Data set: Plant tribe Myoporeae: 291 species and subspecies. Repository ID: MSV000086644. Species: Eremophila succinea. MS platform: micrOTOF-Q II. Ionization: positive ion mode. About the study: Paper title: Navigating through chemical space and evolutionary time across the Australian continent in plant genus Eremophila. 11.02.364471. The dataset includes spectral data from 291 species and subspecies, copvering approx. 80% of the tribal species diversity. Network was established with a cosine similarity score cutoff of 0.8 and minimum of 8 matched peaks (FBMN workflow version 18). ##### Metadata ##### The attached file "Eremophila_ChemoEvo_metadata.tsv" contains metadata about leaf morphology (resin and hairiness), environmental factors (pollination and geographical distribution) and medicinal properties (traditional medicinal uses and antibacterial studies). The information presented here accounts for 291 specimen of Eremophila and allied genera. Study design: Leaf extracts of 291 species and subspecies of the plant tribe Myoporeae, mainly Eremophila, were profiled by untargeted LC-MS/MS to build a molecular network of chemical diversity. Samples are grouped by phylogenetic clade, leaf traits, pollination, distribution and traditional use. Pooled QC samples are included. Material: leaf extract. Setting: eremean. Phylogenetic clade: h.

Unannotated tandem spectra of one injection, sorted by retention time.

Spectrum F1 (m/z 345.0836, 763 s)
BEGIN PEAKS
[284.083] 2
[287.049] 2
[302.070] 4
[315.049] 25
[315.145] 2
[316.055] 4
[330.072] 100
[331.082] 20
[332.082] 5
[332.134] 3
END PEAKS

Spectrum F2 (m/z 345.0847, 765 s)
BEGIN PEAKS
[81.073] 2
[287.055] 5
[312.059] 4
[315.047] 28
[316.059] 5
[329.067] 6
[329.112] 5
[330.073] 100
[331.075] 19
[332.080] 5
END PEAKS

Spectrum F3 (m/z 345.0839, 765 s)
BEGIN PEAKS
[151.037] 2
[167.021] 2
[231.104] 2
[253.049] 4
[256.057] 2
[258.041] 2
[259.054] 4
[281.045] 9
[284.067] 4
[287.050] 10
[288.070] 3
[312.060] 15
[313.071] 5
[315.049] 24
[316.046] 8
[329.063] 13
[330.071] 100
[331.073] 17
[332.076] 2
END PEAKS

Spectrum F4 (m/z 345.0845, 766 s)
BEGIN PEAKS
[253.044] 3
[281.044] 17
[282.049] 3
[284.074] 4
[287.055] 27
[288.066] 4
[300.065] 2
[311.054] 3
[311.093] 2
[312.063] 35
[313.064] 8
[315.048] 23
[316.055] 5
[329.066] 33
[330.074] 100
[331.079] 21
[332.085] 3
END PEAKS

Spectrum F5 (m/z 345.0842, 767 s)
BEGIN PEAKS
[253.051] 3
[256.071] 2
[281.044] 27
[282.049] 5
[284.063] 10
[285.067] 3
[287.055] 34
[288.058] 8
[297.040] 2
[299.045] 2
[300.061] 5
[311.056] 5
[312.063] 55
[313.068] 12
[315.049] 30
[316.057] 4
[317.054] 2
[329.067] 54
[330.074] 100
[331.073] 17
END PEAKS

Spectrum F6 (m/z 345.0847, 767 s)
BEGIN PEAKS
[253.051] 4
[281.044] 33
[282.047] 7
[283.064] 2
[284.070] 12
[285.068] 2
[287.056] 38
[288.055] 6
[299.056] 4
[300.056] 3
[301.074] 3
[302.081] 2
[311.055] 5
[312.062] 69
[313.065] 16
[315.052] 29
[316.054] 5
[329.066] 62
[330.073] 100
[331.074] 20
[332.078] 2
END PEAKS

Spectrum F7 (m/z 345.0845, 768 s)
BEGIN PEAKS
[253.049] 3
[256.073] 2
[281.045] 39
[282.049] 9
[283.053] 2
[284.067] 10
[287.055] 40
[288.058] 6
[299.062] 2
[300.060] 4
[301.066] 2
[311.057] 7
[312.063] 70
[313.065] 17
[315.051] 32
[316.055] 7
[329.068] 62
[330.073] 100
[331.076] 19
[332.080] 3
END PEAKS

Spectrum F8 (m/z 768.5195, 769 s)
BEGIN PEAKS
[325.291] 6
[376.257] 100
[377.260] 30
[393.284] 57
[394.293] 21
[395.297] 5
[400.262] 6
[749.265] 5
END PEAKS

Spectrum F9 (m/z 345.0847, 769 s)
BEGIN PEAKS
[253.048] 4
[281.045] 34
[282.049] 5
[284.066] 12
[287.056] 41
[288.060] 5
[300.063] 4
[301.067] 2
[311.055] 6
[312.064] 67
[313.067] 16
[314.065] 2
[315.049] 34
[316.051] 6
[329.065] 58
[330.072] 100
[331.079] 13
[332.079] 3
END PEAKS

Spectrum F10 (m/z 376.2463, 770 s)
BEGIN PEAKS
[57.072] 7
[71.054] 6
[85.062] 7
[126.054] 7
[208.141] 8
[209.129] 39
[210.124] 10
[218.122] 10
[219.112] 7
[219.149] 5
[219.184] 6
[274.189] 10
[275.173] 18
[275.241] 6
[276.170] 7
[292.201] 73
[293.186] 77
[294.194] 7
[302.189] 100
[303.188] 32
[358.240] 19
[359.259] 8
END PEAKS

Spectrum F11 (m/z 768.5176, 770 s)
BEGIN PEAKS
[376.259] 100
[376.455] 3
[377.259] 32
[377.453] 2
[378.265] 3
[393.286] 59
[393.423] 2
[394.291] 17
[395.297] 5
[446.191] 2
[488.512] 3
END PEAKS

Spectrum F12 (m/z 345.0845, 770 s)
BEGIN PEAKS
[135.045] 3
[253.050] 5
[281.044] 35
[282.049] 5
[284.067] 12
[285.070] 2
[287.056] 38
[288.056] 8
[299.058] 2
[300.060] 4
[301.070] 2
[311.056] 5
[312.063] 73
[313.065] 16
[314.063] 2
[315.051] 36
[316.051] 7
[329.066] 63
[330.072] 100
[331.079] 12
[332.073] 2
END PEAKS

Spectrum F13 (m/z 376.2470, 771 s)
BEGIN PEAKS
[208.139] 5
[209.126] 42
[210.121] 5
[218.123] 11
[219.114] 4
[275.178] 15
[292.202] 60
[293.188] 58
[294.188] 12
[302.185] 100
[303.186] 33
[304.197] 5
[358.250] 17
[359.267] 7
END PEAKS

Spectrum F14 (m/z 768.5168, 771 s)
BEGIN PEAKS
[376.259] 100
[377.268] 17
[378.265] 2
[393.287] 67
[394.280] 24
[395.287] 2
END PEAKS

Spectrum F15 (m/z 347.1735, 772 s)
BEGIN PEAKS
[149.058] 5
[231.101] 14
[281.043] 27
[282.048] 19
[284.068] 7
[285.074] 6
[287.054] 33
[288.053] 18
[288.128] 6
[312.061] 48
[313.067] 27
[313.175] 5
[314.069] 6
[315.053] 16
[315.164] 7
[316.054] 14
[329.066] 42
[330.073] 66
[331.078] 33
[332.073] 8
[345.097] 100
[347.177] 5
END PEAKS

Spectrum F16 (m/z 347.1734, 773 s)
BEGIN PEAKS
[81.071] 7
[231.102] 26
[244.124] 6
[257.116] 5
[273.144] 6
[281.041] 29
[282.043] 10
[287.057] 24
[287.123] 7
[288.055] 12
[301.075] 6
[312.061] 36
[313.070] 25
[314.072] 10
[315.047] 15
[315.157] 8
[316.051] 19
[329.063] 45
[330.072] 55
[331.079] 28
[332.096] 6
[345.096] 100
END PEAKS

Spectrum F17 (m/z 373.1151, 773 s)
BEGIN PEAKS
[85.064] 8
[137.062] 8
[153.023] 24
[167.870] 21
[185.167] 9
[195.025] 10
[209.127] 35
[243.064] 34
[247.152] 9
[271.063] 19
[289.061] 19
[292.204] 78
[293.187] 60
[299.893] 11
[302.184] 100
[358.244] 19
END PEAKS

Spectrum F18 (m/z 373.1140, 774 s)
BEGIN PEAKS
[57.071] 19
[85.070] 26
[149.027] 29
[153.015] 47
[163.072] 16
[209.126] 21
[210.109] 12
[215.080] 10
[243.066] 43
[271.059] 50
[272.062] 10
[275.172] 21
[289.073] 18
[292.205] 57
[293.188] 100
[302.186] 98
[358.247] 33
END PEAKS

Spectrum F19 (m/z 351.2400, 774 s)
BEGIN PEAKS
[67.056] 15
[69.071] 8
[71.048] 10
[81.071] 22
[85.070] 10
[93.071] 7
[95.084] 30
[109.100] 23
[123.045] 100
[123.115] 12
[135.080] 7
[135.111] 7
[149.061] 38
[150.062] 8
[163.074] 57
[164.101] 7
[177.096] 9
[189.089] 7
[217.124] 11
[229.121] 26
[255.210] 7
[299.187] 14
END PEAKS

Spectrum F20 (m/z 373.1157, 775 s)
BEGIN PEAKS
[85.063] 39
[125.082] 11
[134.079] 11
[149.023] 26
[153.020] 64
[177.061] 13
[195.031] 14
[209.139] 20
[210.114] 13
[215.072] 42
[218.134] 11
[243.063] 100
[244.073] 13
[271.061] 30
[272.062] 15
[275.173] 16
[289.086] 14
[292.199] 45
[293.188] 68
[302.185] 50
[357.197] 15
[358.255] 20
END PEAKS

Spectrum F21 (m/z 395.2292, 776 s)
BEGIN PEAKS
[71.048] 6
[81.069] 10
[95.086] 8
[97.103] 5
[109.101] 7
[123.043] 10
[123.117] 5
[149.059] 12
[161.060] 4
[163.078] 28
[167.032] 7
[177.053] 4
[177.093] 5
[191.102] 4
[293.181] 4
[331.225] 5
[341.205] 4
[359.224] 40
[360.222] 10
[376.258] 100
[377.260] 57
[378.269] 7
END PEAKS

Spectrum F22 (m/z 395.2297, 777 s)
BEGIN PEAKS
[67.052] 4
[71.048] 8
[81.070] 11
[85.064] 7
[93.067] 6
[95.086] 6
[109.106] 7
[123.043] 13
[149.060] 15
[163.075] 23
[177.051] 4
[177.088] 9
[189.052] 4
[203.107] 4
[275.156] 4
[287.165] 4
[289.178] 10
[359.221] 36
[360.225] 9
[376.261] 100
[377.262] 46
[378.267] 5
END PEAKS

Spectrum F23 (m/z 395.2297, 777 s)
BEGIN PEAKS
[67.053] 6
[71.047] 11
[81.070] 11
[85.064] 9
[95.085] 8
[109.103] 6
[123.043] 14
[123.117] 5
[149.060] 20
[161.060] 5
[163.073] 25
[177.092] 5
[189.056] 5
[201.126] 5
[289.180] 9
[331.237] 4
[341.206] 8
[359.219] 58
[360.229] 10
[376.257] 100
[377.263] 43
[378.259] 6
END PEAKS

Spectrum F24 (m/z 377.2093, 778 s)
BEGIN PEAKS
[81.068] 20
[95.088] 30
[107.085] 17
[109.108] 14
[121.103] 16
[121.124] 14
[123.046] 17
[149.060] 26
[161.065] 17
[163.078] 19
[164.087] 13
[209.134] 21
[289.179] 14
[292.203] 100
[293.195] 52
[293.268] 15
[294.194] 28
[302.190] 63
[303.195] 25
[358.210] 21
[358.263] 18
[359.228] 29
END PEAKS

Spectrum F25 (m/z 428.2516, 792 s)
BEGIN PEAKS
[95.051] 61
[113.098] 62
[119.085] 18
[133.103] 27
[173.135] 17
[175.149] 40
[191.142] 72
[201.128] 100
[202.129] 16
[203.143] 20
[219.139] 54
[231.137] 18
[237.147] 38
[251.166] 22
[255.167] 16
[269.188] 36
[297.174] 91
[298.177] 29
[315.194] 58
[316.197] 18
[333.211] 16
[375.217] 54
END PEAKS

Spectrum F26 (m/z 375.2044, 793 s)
BEGIN PEAKS
[65.044] 10
[67.053] 31
[83.051] 50
[84.055] 13
[95.049] 100
[96.056] 13
[109.101] 9
[113.098] 10
[121.103] 10
[133.100] 16
[135.077] 9
[173.131] 18
[191.140] 10
[191.170] 12
[201.127] 65
[219.142] 11
[241.191] 19
[269.188] 13
[287.360] 9
[302.183] 9
[315.198] 20
[357.198] 15
END PEAKS

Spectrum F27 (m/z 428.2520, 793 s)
BEGIN PEAKS
[95.050] 46
[95.085] 26
[113.097] 50
[119.087] 15
[133.102] 14
[173.131] 13
[175.146] 29
[191.144] 50
[193.159] 15
[201.128] 100
[219.139] 48
[231.138] 19
[237.151] 36
[241.195] 15
[251.170] 16
[255.160] 22
[269.193] 24
[297.170] 75
[298.178] 14
[315.191] 39
[333.205] 16
[375.217] 45
END PEAKS

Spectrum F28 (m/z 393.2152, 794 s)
BEGIN PEAKS
[76.038] 18
[95.050] 73
[113.094] 26
[119.085] 22
[133.100] 48
[173.133] 28
[175.148] 27
[191.142] 96
[192.145] 24
[201.128] 92
[202.131] 19
[209.148] 23
[219.139] 87
[233.151] 21
[237.149] 18
[251.167] 25
[255.162] 34
[297.172] 80
[298.170] 23
[315.194] 27
[376.259] 100
[377.260] 26
END PEAKS

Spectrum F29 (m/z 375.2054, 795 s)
BEGIN PEAKS
[67.055] 18
[83.049] 63
[84.053] 7
[95.050] 100
[95.082] 13
[96.054] 9
[113.095] 14
[119.086] 7
[173.131] 14
[175.145] 10
[177.126] 11
[191.142] 23
[201.128] 53
[202.128] 12
[203.140] 8
[213.126] 8
[231.136] 9
[269.193] 8
[297.186] 15
[315.196] 21
[316.199] 7
[333.207] 7
END PEAKS

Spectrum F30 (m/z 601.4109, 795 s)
BEGIN PEAKS
[81.070] 18
[95.086] 26
[107.086] 9
[109.101] 54
[123.117] 20
[125.059] 12
[135.116] 17
[149.132] 12
[163.150] 17
[177.091] 13
[177.162] 11
[213.166] 11
[231.139] 14
[245.153] 20
[255.211] 54
[265.200] 9
[283.204] 66
[284.207] 10
[301.217] 100
[302.218] 19
[583.411] 36
[584.412] 26
END PEAKS

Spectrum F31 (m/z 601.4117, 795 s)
BEGIN PEAKS
[81.069] 12
[95.085] 31
[109.101] 42
[121.100] 11
[123.117] 22
[135.116] 9
[149.133] 13
[163.148] 19
[177.089] 12
[177.164] 11
[191.106] 11
[245.153] 19
[255.210] 52
[265.195] 9
[283.206] 48
[284.206] 9
[301.216] 100
[302.225] 15
[555.413] 10
[565.400] 9
[583.411] 32
[584.425] 12
END PEAKS

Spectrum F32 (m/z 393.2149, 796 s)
BEGIN PEAKS
[83.049] 16
[95.049] 82
[119.084] 48
[121.103] 15
[133.103] 42
[135.081] 14
[163.147] 14
[173.130] 28
[175.146] 41
[191.143] 72
[192.150] 22
[201.129] 100
[209.151] 24
[219.139] 84
[220.146] 15
[237.153] 20
[251.166] 35
[255.154] 18
[297.173] 90
[315.193] 19
[376.255] 94
[377.264] 18
END PEAKS

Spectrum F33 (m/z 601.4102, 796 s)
BEGIN PEAKS
[81.069] 13
[95.087] 21
[109.101] 47
[121.101] 19
[123.116] 25
[125.058] 16
[135.117] 13
[149.132] 16
[163.148] 20
[177.089] 13
[177.162] 12
[231.138] 14
[245.153] 23
[255.211] 52
[256.214] 15
[283.205] 56
[284.210] 14
[301.217] 100
[302.221] 21
[555.413] 12
[583.419] 37
[584.412] 18
END PEAKS

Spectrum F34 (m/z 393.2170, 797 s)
BEGIN PEAKS
[83.049] 18
[95.049] 86
[95.086] 14
[107.083] 12
[119.087] 30
[133.100] 35
[141.052] 12
[173.138] 12
[175.146] 30
[191.144] 91
[192.151] 14
[201.128] 51
[209.160] 13
[219.137] 100
[220.140] 14
[237.146] 12
[251.177] 15
[255.163] 23
[297.172] 72
[315.191] 19
[376.260] 72
[377.262] 18
END PEAKS

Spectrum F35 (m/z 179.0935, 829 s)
BEGIN PEAKS
[79.053] 7
[91.053] 39
[105.069] 100
[106.073] 5
[107.084] 4
[113.978] 6
[118.076] 5
[133.098] 36
[151.126] 5
END PEAKS

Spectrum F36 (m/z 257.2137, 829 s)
BEGIN PEAKS
[69.070] 36
[81.070] 47
[93.069] 63
[95.086] 57
[105.070] 59
[107.086] 90
[109.101] 43
[119.086] 48
[121.100] 43
[123.116] 42
[131.085] 65
[133.103] 46
[135.114] 47
[145.101] 49
[147.116] 56
[149.131] 35
[159.116] 52
[161.134] 63
[163.146] 31
[173.130] 52
[187.148] 51
[201.163] 100
END PEAKS

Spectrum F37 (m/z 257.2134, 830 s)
BEGIN PEAKS
[79.055] 38
[81.070] 96
[93.069] 58
[95.085] 100
[105.071] 61
[107.086] 74
[109.101] 56
[119.086] 43
[121.100] 45
[123.115] 30
[131.088] 43
[133.102] 43
[135.116] 64
[145.101] 47
[147.117] 69
[149.133] 32
[159.115] 86
[161.132] 77
[173.131] 45
[175.148] 33
[187.146] 68
[201.165] 71
END PEAKS

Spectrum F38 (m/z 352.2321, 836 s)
BEGIN PEAKS
[81.071] 5
[93.067] 3
[95.086] 7
[105.065] 4
[107.085] 3
[109.106] 4
[121.073] 3
[131.051] 3
[131.087] 4
[133.067] 3
[133.096] 4
[149.060] 13
[149.136] 3
[151.106] 3
[163.075] 3
[229.166] 5
[257.177] 4
[299.200] 88
[300.204] 20
[301.208] 3
[317.211] 100
[318.212] 27
END PEAKS

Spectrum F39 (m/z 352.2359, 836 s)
BEGIN PEAKS
[81.070] 4
[93.070] 5
[95.086] 13
[96.093] 5
[107.081] 3
[109.104] 5
[119.084] 4
[123.121] 4
[131.046] 3
[131.101] 4
[147.083] 3
[149.061] 20
[150.066] 3
[175.071] 4
[187.164] 4
[203.104] 4
[205.121] 3
[299.201] 100
[300.211] 18
[301.210] 4
[317.215] 88
[318.214] 20
END PEAKS

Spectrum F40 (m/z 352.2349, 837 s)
BEGIN PEAKS
[71.051] 3
[79.057] 4
[81.068] 4
[95.085] 5
[105.066] 3
[109.103] 7
[121.100] 4
[123.114] 4
[131.087] 3
[137.136] 3
[149.059] 16
[150.100] 3
[189.091] 2
[211.140] 3
[229.158] 4
[255.205] 3
[299.199] 100
[300.207] 23
[301.205] 4
[317.211] 95
[318.215] 20
[319.222] 4
END PEAKS

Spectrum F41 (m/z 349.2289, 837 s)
BEGIN PEAKS
[69.072] 6
[81.074] 7
[93.070] 8
[95.083] 9
[99.078] 6
[107.086] 8
[109.100] 10
[123.080] 7
[123.121] 11
[133.100] 8
[147.116] 9
[149.060] 19
[171.112] 7
[177.121] 7
[189.085] 6
[229.162] 7
[297.185] 8
[299.202] 100
[313.181] 7
[315.192] 7
[317.210] 93
[331.191] 7
END PEAKS

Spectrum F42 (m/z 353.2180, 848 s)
BEGIN PEAKS
[69.070] 16
[81.069] 12
[83.086] 15
[123.044] 86
[137.058] 15
[147.078] 12
[149.061] 52
[151.074] 14
[161.059] 13
[163.076] 59
[167.035] 30
[175.079] 12
[177.054] 38
[187.143] 17
[189.094] 13
[273.216] 12
[301.216] 14
[307.225] 30
[317.207] 75
[319.219] 24
[335.223] 100
[336.226] 26
END PEAKS

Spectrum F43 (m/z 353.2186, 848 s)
BEGIN PEAKS
[69.069] 15
[81.071] 11
[83.086] 12
[95.086] 12
[123.043] 71
[137.059] 9
[149.060] 43
[161.060] 20
[163.075] 49
[167.034] 39
[175.078] 10
[177.057] 17
[177.088] 19
[187.148] 11
[299.200] 9
[301.214] 14
[307.226] 25
[317.211] 47
[318.215] 11
[319.228] 13
[335.221] 100
[336.223] 23
END PEAKS

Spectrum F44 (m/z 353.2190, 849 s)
BEGIN PEAKS
[81.069] 12
[83.085] 13
[95.084] 10
[123.043] 71
[137.061] 9
[149.059] 41
[150.063] 10
[161.061] 11
[163.074] 54
[167.033] 29
[175.073] 10
[177.055] 23
[177.088] 12
[191.071] 9
[299.202] 9
[301.220] 8
[307.227] 28
[317.211] 54
[318.215] 11
[319.221] 9
[335.221] 100
[336.225] 20
END PEAKS

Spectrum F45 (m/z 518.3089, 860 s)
BEGIN PEAKS
[86.098] 5
[104.107] 71
[184.073] 100
[185.079] 6
[258.126] 4
[335.259] 9
[500.334] 7
END PEAKS

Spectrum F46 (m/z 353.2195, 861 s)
BEGIN PEAKS
[69.070] 7
[83.084] 16
[95.086] 13
[97.101] 14
[123.044] 48
[133.066] 9
[147.082] 9
[149.024] 23
[149.058] 33
[163.075] 43
[167.034] 100
[168.037] 9
[175.073] 10
[177.053] 30
[177.090] 16
[189.086] 15
[191.070] 7
[289.212] 22
[299.217] 7
[317.212] 76
[318.222] 8
[335.226] 12
END PEAKS

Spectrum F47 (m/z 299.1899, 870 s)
BEGIN PEAKS
[71.058] 5
[81.070] 6
[93.080] 6
[105.068] 7
[119.057] 5
[121.068] 5
[121.102] 5
[133.065] 14
[133.101] 10
[135.125] 5
[143.082] 6
[145.096] 5
[149.126] 7
[159.138] 6
[161.058] 68
[167.034] 100
[168.038] 11
[177.153] 6
[189.093] 6
END PEAKS

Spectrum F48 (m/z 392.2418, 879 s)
BEGIN PEAKS
[124.096] 6
[177.063] 7
[207.116] 17
[224.136] 6
[293.104] 6
[308.205] 18
[310.188] 8
[362.996] 5
[374.237] 8
[375.304] 5
[376.261] 100
[377.272] 12
END PEAKS

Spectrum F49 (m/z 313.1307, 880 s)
BEGIN PEAKS
[69.078] 9
[81.072] 9
[91.053] 100
[92.058] 8
[93.077] 6
[105.070] 7
[117.028] 7
[119.082] 9
[121.100] 8
[123.107] 7
[133.063] 5
[145.027] 18
[149.092] 6
[177.056] 23
[178.081] 8
[215.134] 5
END PEAKS

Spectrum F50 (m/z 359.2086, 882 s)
BEGIN PEAKS
[67.054] 58
[79.057] 22
[81.069] 67
[93.069] 16
[95.085] 100
[96.088] 14
[107.087] 21
[109.102] 47
[121.102] 24
[123.046] 23
[135.119] 23
[137.134] 11
[149.059] 27
[161.059] 15
[163.077] 31
[167.034] 12
[175.075] 14
[177.091] 17
[179.140] 14
[189.057] 10
[190.063] 10
[341.211] 28
END PEAKS

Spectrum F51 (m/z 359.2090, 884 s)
BEGIN PEAKS
[67.053] 53
[69.069] 11
[81.069] 67
[93.070] 22
[95.085] 100
[107.087] 12
[109.102] 40
[121.100] 23
[123.048] 10
[123.117] 20
[135.116] 11
[137.059] 12
[149.056] 15
[161.131] 13
[163.074] 28
[167.036] 12
[175.071] 16
[177.050] 16
[189.053] 18
[189.089] 10
[313.205] 12
[341.212] 20
END PEAKS

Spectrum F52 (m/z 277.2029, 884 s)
BEGIN PEAKS
[67.055] 10
[69.071] 9
[77.038] 11
[79.053] 41
[80.058] 11
[81.069] 22
[83.088] 8
[91.053] 12
[93.070] 100
[94.070] 12
[95.082] 14
[105.070] 9
[107.085] 39
[109.102] 9
[119.088] 10
[121.100] 36
[133.101] 10
[135.120] 18
[147.113] 7
[149.137] 8
[157.108] 7
[175.138] 5
END PEAKS

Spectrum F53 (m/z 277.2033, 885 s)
BEGIN PEAKS
[67.056] 22
[69.076] 8
[77.039] 13
[79.054] 77
[81.069] 34
[91.054] 29
[93.070] 100
[94.072] 6
[95.085] 19
[105.071] 21
[106.071] 9
[107.086] 37
[109.108] 6
[119.086] 11
[121.102] 35
[122.106] 7
[123.116] 7
[133.101] 11
[135.117] 46
[147.116] 6
[148.108] 5
[149.130] 13
END PEAKS

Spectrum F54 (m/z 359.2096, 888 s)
BEGIN PEAKS
[67.054] 56
[79.053] 20
[81.070] 90
[93.069] 30
[95.086] 100
[107.085] 18
[109.101] 61
[121.102] 25
[123.044] 31
[123.116] 37
[135.116] 14
[137.133] 14
[149.059] 40
[163.074] 50
[167.034] 18
[175.070] 11
[177.052] 11
[177.092] 16
[179.141] 13
[189.055] 31
[203.073] 11
[341.209] 15
END PEAKS

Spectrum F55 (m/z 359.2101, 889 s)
BEGIN PEAKS
[67.054] 59
[81.070] 100
[93.070] 17
[95.086] 98
[107.084] 23
[109.101] 76
[121.100] 28
[123.044] 30
[123.118] 31
[135.116] 20
[137.132] 14
[149.063] 24
[161.060] 15
[163.076] 49
[167.033] 17
[175.074] 16
[177.052] 15
[177.092] 14
[179.144] 20
[189.055] 26
[313.213] 19
[341.211] 14
END PEAKS

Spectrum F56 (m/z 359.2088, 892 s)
BEGIN PEAKS
[67.054] 53
[79.054] 16
[81.070] 96
[93.069] 23
[95.086] 100
[107.087] 18
[109.101] 64
[121.101] 13
[123.044] 30
[123.116] 35
[135.116] 18
[137.061] 12
[149.060] 40
[163.077] 54
[167.034] 24
[175.075] 13
[177.092] 18
[179.140] 17
[189.057] 29
[191.070] 11
[207.063] 15
[341.207] 18
END PEAKS

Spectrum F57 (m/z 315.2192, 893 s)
BEGIN PEAKS
[65.041] 10
[67.054] 99
[68.058] 9
[69.074] 8
[79.055] 20
[81.069] 100
[95.086] 45
[105.068] 25
[107.046] 12
[109.102] 83
[110.103] 9
[123.044] 79
[123.113] 30
[124.045] 15
[137.056] 8
[149.062] 40
[150.061] 9
[163.076] 63
[177.094] 24
[191.103] 10
[229.195] 9
[300.062] 9
END PEAKS

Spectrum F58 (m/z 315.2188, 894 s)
BEGIN PEAKS
[65.038] 9
[67.054] 100
[68.062] 10
[79.054] 10
[81.069] 95
[82.073] 14
[95.085] 81
[96.089] 9
[107.084] 13
[109.101] 89
[123.043] 68
[123.083] 11
[123.115] 38
[124.048] 10
[131.087] 10
[137.060] 9
[149.059] 61
[150.061] 14
[163.076] 79
[164.082] 14
[177.094] 26
[178.094] 9
END PEAKS

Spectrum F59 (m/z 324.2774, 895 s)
BEGIN PEAKS
[69.069] 38
[81.069] 64
[93.071] 54
[95.085] 100
[105.069] 53
[107.085] 61
[109.101] 85
[119.086] 58
[121.102] 73
[123.118] 48
[135.117] 64
[147.117] 73
[149.133] 39
[159.118] 51
[161.131] 31
[163.146] 66
[173.132] 41
[175.145] 49
[187.147] 40
[201.164] 51
[215.179] 59
[271.243] 43
END PEAKS

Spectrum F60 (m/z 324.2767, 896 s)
BEGIN PEAKS
[69.069] 36
[81.071] 73
[93.069] 45
[95.085] 100
[105.068] 35
[107.087] 67
[109.101] 78
[119.086] 53
[121.100] 89
[123.117] 45
[133.102] 48
[135.117] 51
[147.116] 48
[149.133] 54
[161.132] 39
[163.147] 45
[173.133] 34
[175.147] 37
[187.150] 31
[201.161] 30
[215.178] 32
[271.242] 63
END PEAKS

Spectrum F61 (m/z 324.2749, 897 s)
BEGIN PEAKS
[69.070] 28
[81.071] 60
[83.087] 28
[93.070] 46
[95.086] 95
[105.070] 50
[107.086] 65
[109.101] 91
[119.088] 42
[121.101] 100
[123.116] 46
[133.101] 26
[135.117] 63
[145.102] 32
[147.116] 59
[149.132] 55
[161.135] 38
[163.148] 42
[187.151] 26
[201.163] 29
[215.178] 49
[271.240] 40
END PEAKS

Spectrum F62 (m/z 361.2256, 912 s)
BEGIN PEAKS
[67.055] 29
[69.069] 31
[81.070] 38
[83.086] 22
[95.085] 53
[109.101] 26
[123.045] 39
[123.116] 16
[149.022] 39
[149.060] 59
[163.078] 55
[167.034] 100
[175.039] 42
[175.076] 20
[177.058] 26
[189.053] 87
[191.071] 21
[193.049] 21
[203.108] 18
[207.066] 32
[343.224] 51
[344.222] 17
END PEAKS

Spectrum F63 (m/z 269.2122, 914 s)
BEGIN PEAKS
[81.069] 7
[93.067] 5
[95.083] 4
[98.985] 100
[99.027] 6
[133.096] 7
[135.129] 4
[143.083] 6
[145.138] 4
[171.116] 10
[185.128] 12
[198.074] 4
[199.141] 5
[225.174] 4
END PEAKS
